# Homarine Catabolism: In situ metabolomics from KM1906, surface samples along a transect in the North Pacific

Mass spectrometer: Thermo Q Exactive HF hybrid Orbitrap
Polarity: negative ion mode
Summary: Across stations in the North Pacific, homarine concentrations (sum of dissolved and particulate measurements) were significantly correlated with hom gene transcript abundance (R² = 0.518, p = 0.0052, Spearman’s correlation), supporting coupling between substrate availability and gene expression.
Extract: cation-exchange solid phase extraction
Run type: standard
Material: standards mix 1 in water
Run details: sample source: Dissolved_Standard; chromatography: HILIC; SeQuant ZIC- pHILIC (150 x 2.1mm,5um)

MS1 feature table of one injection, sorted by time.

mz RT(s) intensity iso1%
274.981 830 1.9e5 -
203.869 830 1.2e5 -
217.072 830 6.7e4 -
116.079 831 9.2e4 -
118.998 831 5.8e4 -
114.983 831 5.4e4 -
227.037 832 1.1e5 -
151.039 832 7.5e4 -
202.941 832 7.4e4 -
212.834 832 5.5e4 -
116.933 833 4.3e5 -
138.970 833 4.3e5 -
198.954 833 2.4e5 -
426.894 833 9.4e4 -
209.976 834 4.5e5 -
148.954 834 2.1e5 -
138.986 834 1.1e5 -
154.974 834 1.1e5 -
328.887 834 1.1e5 -
185.989 834 8.1e4 -
289.949 835 4.6e5 21
365.931 835 2.5e5 -
132.994 835 2.2e5 -
115.920 835 1.4e5 -
237.124 835 6.8e4 -
348.917 836 4.1e5 22
290.946 836 2.9e5 -
444.905 836 2.1e5 -
282.953 836 1.5e5 -
243.895 836 1.1e5 -
347.920 836 9.4e4 -
131.998 836 7.7e4 -
135.035 836 6.1e4 -
100.003 836 5.6e4 -
211.972 837 1.4e5 -
320.915 837 1.1e5 -
201.113 837 6.8e4 -
105.935 838 4.1e5 -
90.991 838 2.6e5 -
61.998 838 2.1e5 -
100.932 838 1.6e5 -
271.939 838 1.4e5 -
200.173 838 7.7e4 -
311.856 838 6.7e4 -
109.040 839 4.5e5 -
83.024 839 4.4e5 -
132.056 839 3.1e5 -
145.051 839 2.4e5 -
298.917 839 2.3e5 -
130.040 839 2.1e5 -
392.924 839 2.0e5 -
120.056 839 1.8e5 -
105.045 839 1.7e5 -
122.035 839 1.4e5 -
163.062 839 1.1e5 -
272.936 839 8.2e4 -
391.927 839 8.0e4 -
214.833 839 7.2e4 -
269.943 840 2.5e5 -
171.910 840 1.8e5 -
320.885 840 7.8e4 -
202.941 840 7.3e4 -
252.901 840 6.6e4 -
208.937 841 3.0e5 -
172.142 841 1.0e5 -
175.097 841 8.0e4 -
200.935 841 1.3e5 -
138.986 841 1.1e5 -
470.901 841 1.1e5 -
330.892 841 1.0e5 -
230.919 841 8.3e4 -
192.962 841 8.1e4 -
89.002 841 5.7e4 -
113.060 841 5.6e4 -
227.057 842 9.3e4 -
154.965 843 1.2e5 -
252.915 844 3.6e5 -
61.001 844 3.2e5 -
102.967 844 1.7e5 -
79.956 844 9.8e4 -
285.244 844 6.5e4 -
91.029 845 4.2e5 -
131.035 845 3.2e5 -
120.056 845 3.1e5 -
68.013 845 2.8e5 -
157.051 845 2.7e5 -
82.029 845 2.5e5 -
65.013 845 2.1e5 -
159.066 845 2.1e5 -
121.051 845 2.1e5 -
81.045 845 1.4e5 -
97.958 845 1.4e5 -
196.885 845 1.0e5 -
313.950 845 8.2e4 -
374.899 845 7.9e4 -
196.923 846 1.9e5 -
348.903 847 1.8e5 -
98.963 847 1.4e5 -
314.946 847 1.2e5 -
149.008 847 5.3e4 -
270.926 848 2.9e5 -
174.937 848 2.5e5 -
238.891 848 7.7e4 -
144.975 848 6.6e4 -
61.017 849 1.4e5 -
116.079 849 8.9e4 -
217.108 849 6.6e4 -
336.859 850 1.1e5 -
226.875 851 7.4e4 -
285.244 851 7.4e4 -
218.905 851 6.6e4 -
339.200 851 5.8e4 -
286.925 851 5.4e4 -
83.024 852 3.3e5 -
107.035 853 4.6e5 -
132.056 853 3.3e5 -
91.029 853 2.4e5 -
176.926 853 2.3e5 -
120.056 853 2.0e5 -
148.051 853 1.6e5 -
123.055 853 1.1e5 -
150.066 853 8.9e4 -
189.113 853 8.9e4 -
172.970 853 8.0e4 -
65.997 853 7.0e4 -
266.901 854 1.9e5 -
148.964 854 1.8e5 -
266.939 854 7.8e4 -
314.858 854 7.7e4 -
256.971 854 3.2e5 -
63.999 854 1.2e5 -
105.045 854 1.2e5 -
260.873 854 7.0e4 -
118.998 855 6.8e4 -
283.630 855 5.6e4 -
322.930 856 2.2e5 -
226.942 856 1.1e5 -
311.856 856 7.9e4 -
390.833 856 6.4e4 -
214.080 857 4.5e5 -
244.953 857 4.1e5 -
87.008 857 1.8e5 -
158.934 857 1.5e5 -
130.094 857 1.0e5 -
215.056 857 5.9e4 -
116.982 858 1.1e5 -
175.097 858 7.4e4 -
188.957 858 7.1e4 -
236.912 858 6.2e4 -
185.118 858 5.7e4 -
299.259 859 6.2e4 -
135.035 859 6.0e4 -
196.866 860 1.2e5 -
310.855 860 1.2e5 -
133.051 860 7.4e4 -
226.875 860 6.9e4 -
134.035 861 9.6e4 -
131.035 861 7.0e4 -
231.051 861 6.6e4 -
163.024 861 5.4e4 -
109.040 862 3.7e5 -
309.856 862 1.2e5 -
195.906 863 9.6e4 -
184.991 863 7.9e4 -
240.871 864 6.0e4 -
125.035 864 5.8e4 -
243.197 865 1.2e5 -
311.169 865 1.0e5 -
293.045 866 1.2e5 -
212.017 866 1.2e5 -
201.113 866 7.9e4 -
186.933 866 7.7e4 -
186.158 866 7.5e4 -
81.045 866 7.2e4 -
199.097 866 6.0e4 -
127.896 866 5.5e4 -
124.007 866 5.6e4 -
91.021 867 3.6e5 -
61.017 867 1.8e5 -
339.200 867 6.4e4 -
211.911 867 6.1e4 -
189.113 867 5.4e4 -
188.939 868 9.3e4 -
119.034 868 6.7e4 -
166.957 868 6.7e4 -
61.001 870 3.2e5 -
134.046 870 9.5e4 -
83.024 872 4.7e5 -
92.024 872 2.0e5 -
82.029 872 1.9e5 -
82.040 872 1.2e5 -
123.055 872 1.1e5 -
128.010 873 6.6e4 -
86.032 874 1.8e5 -
285.244 874 1.0e5 -
200.173 874 8.3e4 -
358.881 875 9.7e4 -
61.036 875 5.7e4 -
189.040 876 2.0e5 -
151.039 876 5.5e4 -
138.987 876 5.5e4 -
156.996 877 1.0e5 -
228.932 877 8.4e4 -
172.970 878 9.7e4 -
261.960 878 7.9e4 -
165.040 878 7.1e4 -
186.933 878 5.7e4 -
92.049 878 2.4e5 -
286.976 879 2.2e5 -
141.000 879 2.2e5 -
295.264 879 1.1e5 -
187.024 879 9.1e4 -
154.061 879 5.8e4 -
232.954 880 1.1e5 -
257.925 880 7.3e4 -
107.035 882 3.5e5 -
259.965 882 1.6e5 -
288.971 882 1.0e5 -
227.037 882 8.0e4 -
94.029 882 7.2e4 -
111.055 882 6.5e4 -
130.040 883 1.2e5 -
133.051 883 9.1e4 -
162.066 883 6.7e4 -
145.051 884 2.2e5 -
108.019 884 1.0e5 -
93.008 884 8.5e4 -
203.056 884 7.9e4 -
132.029 884 6.7e4 -
210.972 885 4.1e5 -
96.976 885 4.0e5 -
186.158 885 6.3e4 -
72.008 885 5.3e4 -
175.024 887 3.3e5 -
209.975 887 1.4e5 -
186.078 887 9.0e4 -
110.035 887 8.8e4 -
299.259 887 7.4e4 -
155.107 887 7.4e4 -
141.937 887 7.1e4 -
228.879 887 5.7e4 -
177.077 887 5.6e4 -
391.833 888 9.1e4 -
201.113 888 8.1e4 -
384.835 889 3.1e5 -
313.856 889 1.1e5 -
150.066 889 9.7e4 -
138.970 889 8.2e4 -
138.066 889 8.2e4 -
66.009 889 7.4e4 -
195.992 889 6.4e4 -
209.009 889 6.0e4 -
468.810 889 8.3e4 -
260.852 889 7.5e4 -
61.036 889 6.5e4 -
235.121 889 6.0e4 -
151.039 889 5.2e4 -
388.832 890 4.4e5 -
387.834 890 3.7e5 -
392.835 890 2.1e5 -
338.795 890 7.0e4 -
191.056 890 6.3e4 -
316.847 891 2.6e5 -
161.081 891 7.7e4 -
134.972 891 7.3e4 -
144.975 891 6.4e4 -
232.877 891 6.4e4 -
389.833 892 2.6e5 -
314.849 892 1.1e5 -
262.853 892 6.4e4 -
227.129 892 5.3e4 -
320.850 893 1.6e5 -
146.024 893 9.7e4 -
156.996 893 7.6e4 -
93.017 893 5.4e4 -
161.893 894 3.8e5 -
164.895 894 3.4e5 -
386.833 894 2.2e5 -
112.984 894 1.2e5 -
339.200 894 8.7e4 -
194.868 894 7.0e4 -
297.280 894 6.9e4 -
235.871 894 6.4e4 -
196.909 894 5.7e4 -
241.870 895 9.3e4 -
318.848 896 3.3e5 -
400.763 896 9.8e4 -
237.124 896 8.8e4 -
205.035 897 1.6e5 -
123.991 897 5.3e4 -
132.056 898 4.4e5 -
91.029 898 3.3e5 -
145.051 898 2.6e5 -
148.051 898 2.4e5 -
105.045 898 1.8e5 -
134.035 898 1.8e5 -
118.040 898 1.7e5 -
122.035 898 1.6e5 -
173.045 898 6.8e4 -
295.996 898 6.5e4 -
65.997 899 1.2e5 -
227.042 899 1.2e5 -
116.079 899 7.1e4 -
339.796 899 7.0e4 -
293.997 899 2.0e5 -
315.808 899 6.3e4 -
158.892 900 3.4e5 -
317.848 900 1.6e5 -
61.115 900 1.3e5 -
412.887 900 1.1e5 -
213.001 900 8.0e4 -
186.158 900 7.3e4 -
141.091 900 6.7e4 -
340.796 901 1.5e5 -
414.887 901 1.3e5 -
158.016 901 7.0e4 -
125.899 901 6.7e4 -
165.040 901 6.4e4 -
113.060 901 6.2e4 -
372.971 902 2.9e5 18
283.049 902 8.7e4 -
334.798 902 6.6e4 -
416.889 902 5.7e4 -
61.001 903 2.4e5 -
131.035 903 1.6e5 -
130.040 903 1.4e5 -
66.009 903 1.3e5 -
186.078 903 1.2e5 -
212.019 903 1.1e5 -
90.009 903 9.8e4 -
133.051 903 9.7e4 -
94.029 903 9.3e4 -
108.019 903 9.2e4 -
473.283 903 8.9e4 -
107.043 903 8.2e4 -
118.998 903 7.7e4 -
313.275 903 5.4e4 -
154.998 904 1.3e5 -
408.888 904 8.2e4 -
113.023 904 5.8e4 -
96.976 905 4.1e5 -
91.021 905 3.2e5 -
315.849 905 2.0e5 -
371.975 905 8.9e4 -
119.034 905 7.9e4 -
135.035 905 7.3e4 -
413.888 905 6.9e4 -
200.173 906 8.5e4 -
234.878 906 8.3e4 -
203.056 906 6.8e4 -
82.040 907 1.1e5 -
95.024 907 1.0e5 -
138.066 907 8.1e4 -
112.998 907 6.3e4 -
161.008 908 1.1e5 -
123.055 909 1.4e5 -
187.061 909 9.6e4 -
351.861 909 5.7e4 -
117.018 910 4.1e5 -
120.056 910 1.5e5 -
358.881 910 7.1e4 -
226.875 911 6.7e4 -
144.975 911 5.6e4 -
166.957 912 9.4e4 -
241.870 912 7.3e4 -
194.868 912 6.8e4 -
162.955 913 6.2e4 -
96.976 913 3.7e5 -
270.939 913 9.7e4 -
89.990 913 7.1e4 -
118.998 913 6.2e4 -
282.252 914 6.6e4 -
68.013 915 2.1e5 -
202.943 915 1.1e5 -
174.954 915 1.1e5 -
311.169 915 8.1e4 -
83.024 916 4.9e5 -
145.051 916 3.2e5 -
92.024 916 2.8e5 -
65.013 916 2.5e5 -
163.062 916 2.2e5 -
81.045 916 1.8e5 -
95.024 916 1.5e5 -
122.035 916 1.3e5 -
110.035 916 1.2e5 -
147.066 916 1.1e5 -
155.107 917 6.6e4 -
177.040 918 7.3e4 -
226.875 919 8.6e4 -
61.017 919 7.1e4 -
201.077 919 6.5e4 -
196.866 919 6.0e4 -
138.940 920 1.3e5 -
237.124 920 7.7e4 -
96.976 921 3.8e5 -
61.017 921 9.8e4 -
185.082 922 5.9e4 -
61.036 922 5.4e4 -
156.943 923 5.5e4 -
107.035 924 4.3e5 -
